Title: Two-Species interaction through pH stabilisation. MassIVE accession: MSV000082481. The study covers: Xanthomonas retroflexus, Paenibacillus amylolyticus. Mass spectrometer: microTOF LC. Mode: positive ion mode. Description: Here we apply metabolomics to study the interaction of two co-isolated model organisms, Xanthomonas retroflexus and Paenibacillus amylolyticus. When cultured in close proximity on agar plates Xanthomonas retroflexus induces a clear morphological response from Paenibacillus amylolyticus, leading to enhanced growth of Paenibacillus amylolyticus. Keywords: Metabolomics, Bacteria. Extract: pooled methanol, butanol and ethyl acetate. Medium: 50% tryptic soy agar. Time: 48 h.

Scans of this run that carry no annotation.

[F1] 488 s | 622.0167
619.4412 999
620.4443 410
540.0069 236
558.0136 104
477.9887 103
475.9934 69
393.9717 60
455.9871 57
289.9473 51
541.0123 47

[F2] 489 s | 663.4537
523.4714 999
524.4721 456
268.2653 276

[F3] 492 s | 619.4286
540.0029 999
393.9710 499
477.9914 481
558.0200 414
331.9547 349
475.9935 285
455.9867 246

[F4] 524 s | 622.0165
540.0079 999
393.9683 447
558.0178 313
477.9930 276
331.9535 175
373.9663 170
455.9887 168
475.9968 162
541.0078 159
413.9755 154

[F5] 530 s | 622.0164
540.0079 999
477.9870 442
475.9934 323
558.0155 308
393.9760 218
331.9531 216
289.9435 210
415.9685 204
455.9945 183
457.9810 175

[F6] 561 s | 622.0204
540.0092 999
477.9906 653
558.0217 254
393.9769 224
455.9865 183
291.9344 166
331.9561 165
415.9749 160
475.9998 148
269.9452 145

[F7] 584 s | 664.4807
523.4732 999
524.4767 253
299.2568 151
521.4586 148
522.4646 76
268.2642 75
269.2724 59
525.4791 55
661.4829 49

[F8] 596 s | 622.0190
540.0108 999
475.9977 538
477.9941 485
558.0171 340
393.9770 332
413.9863 268
455.9973 235
415.9713 215
289.9528 198

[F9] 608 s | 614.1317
355.0695 999
285.0104 688
356.0703 436
223.0653 389
299.0630 360
225.0467 297
266.9997 271
357.0672 242
286.0099 207
359.0335 198

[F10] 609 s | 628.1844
355.0702 999
223.0652 524
299.0616 468
285.0108 433
225.0440 367
356.0710 337
359.0274 224
281.0529 203
266.9994 177
286.0096 162

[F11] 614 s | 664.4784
523.4724 999
524.4766 331
521.4526 198
268.2612 109
522.4581 86
299.2628 57
225.2199 50
525.4792 46
109.1013 45

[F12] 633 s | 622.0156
540.0078 999
477.9876 497
393.9706 306
413.9757 271
558.0159 243
287.9490 228
455.9854 222
475.9951 218
289.9438 181
331.9550 171

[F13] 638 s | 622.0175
540.0060 999
393.9722 481
477.9861 455
558.0124 368
413.9759 347
475.9950 331
331.9513 261
247.9340 229
455.9858 227
541.0164 185

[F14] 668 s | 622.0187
540.0040 999
477.9898 463
393.9709 329
289.9451 284
351.9605 250
558.0151 243
287.9471 236
269.9402 180
476.0027 178

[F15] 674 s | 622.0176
540.0071 999
477.9855 564
558.0082 445
351.9631 406
393.9723 334
475.9920 274

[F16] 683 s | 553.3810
313.1816 999
314.1826 150
551.3738 86
263.2000 73
550.6311 65
315.1830 44
551.6337 41

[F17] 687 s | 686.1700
299.0626 999
355.0698 966
223.0655 632
356.0698 407
281.0535 379
225.0469 378
285.0116 358
359.0298 219
300.0670 215
224.0658 165

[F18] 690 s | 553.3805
313.1841 999
314.1853 198
315.1812 92
551.3754 56
263.1986 54
550.6295 39
312.1837 39

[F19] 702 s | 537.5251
282.2804 999
283.2839 162
299.3090 115
281.2976 105
300.3112 57

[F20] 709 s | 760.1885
355.0695 999
299.0617 913
223.0648 556
225.0454 432
281.0528 371
356.0713 363
285.0109 336
359.0280 333
357.0692 213
300.0641 212

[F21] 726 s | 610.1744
355.0692 999
285.0093 483
299.0617 418
239.0965 411
356.0708 309
221.0852 262
266.9995 247
281.0492 217
286.0110 172
418.9910 154

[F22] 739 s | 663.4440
495.2628 999
551.3278 511
439.2046 411
496.2660 377
552.3283 289
383.1402 228
607.3847 193
440.2039 171
608.3884 63
327.0775 60

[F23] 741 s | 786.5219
124.0874 999
551.3282 378
495.2655 285
607.3878 237
125.0853 152
439.2024 141
123.0921 135
608.3922 120
496.2650 113
552.3282 104

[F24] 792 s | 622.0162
540.0093 999
558.0191 561
475.9979 426
477.9838 415
331.9549 404
393.9780 355
413.9775 340
415.9669 288

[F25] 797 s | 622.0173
540.0056 999
477.9872 385
558.0154 373
475.9934 242
413.9735 197
393.9708 188
455.9875 185
541.0084 150
351.9637 132
331.9518 131

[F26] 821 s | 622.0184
540.0073 999
477.9869 500
393.9732 375
413.9754 320
558.0170 306
475.9931 237
455.9834 199
415.9736 196
331.9555 185
269.9402 159

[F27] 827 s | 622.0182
540.0045 999
477.9882 422
475.9904 323
558.0172 297
393.9716 247
455.9867 238
331.9585 179
413.9783 162
541.0078 157
289.9442 148
